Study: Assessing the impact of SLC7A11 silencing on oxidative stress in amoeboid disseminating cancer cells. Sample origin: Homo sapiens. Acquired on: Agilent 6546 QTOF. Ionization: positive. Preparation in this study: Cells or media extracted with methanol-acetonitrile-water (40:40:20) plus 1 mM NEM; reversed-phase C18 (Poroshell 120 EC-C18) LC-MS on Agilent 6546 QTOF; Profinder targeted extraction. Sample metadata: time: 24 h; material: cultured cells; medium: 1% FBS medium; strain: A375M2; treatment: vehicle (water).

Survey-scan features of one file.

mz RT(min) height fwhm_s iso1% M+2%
308.064 7.47 7.7e3 6 - -
456.826 7.47 7.5e3 6 - -
153.022 7.47 6.0e3 4 - -
235.073 7.47 5.6e3 4 - -
412.862 7.49 3.5e4 8 - -
338.095 7.49 3.4e4 5 16 -
301.142 7.49 3.3e4 4 - -
176.065 7.49 2.8e4 5 - -
367.993 7.49 2.7e4 6 9 -
242.916 7.49 2.5e4 7 - -
216.053 7.49 2.5e4 5 - -
330.034 7.49 1.9e4 4 19 -
434.844 7.49 1.6e4 8 - -
202.924 7.49 1.6e4 8 - -
371.202 7.49 1.6e4 5 - -
432.236 7.49 1.6e4 4 - -
499.087 7.49 1.4e4 4 - -
352.016 7.49 1.3e4 5 - -
332.023 7.49 1.2e4 6 - -
477.106 7.49 1.2e4 4 - -
285.165 7.49 1.1e4 4 - -
610.806 7.49 1.1e4 6 - -
418.878 7.49 1.1e4 11 - -
170.048 7.49 1.1e4 4 - -
440.860 7.49 1.0e4 8 - -
200.075 7.49 9.8e3 9 - -
383.960 7.49 9.8e3 4 - -
463.117 7.49 9.6e3 4 - -
323.125 7.49 9.2e3 4 - -
632.788 7.49 8.3e3 6 - -
543.956 7.49 8.2e3 5 - -
354.005 7.49 7.7e3 7 - -
134.044 7.49 7.6e3 6 - -
529.971 7.49 6.9e3 4 - -
565.937 7.49 6.8e3 4 - -
388.059 7.49 6.6e3 7 - -
654.769 7.49 6.2e3 7 - -
420.855 7.49 5.9e3 12 - -
366.078 7.50 1.3e4 5 - -
396.896 7.50 1.2e4 50 - -
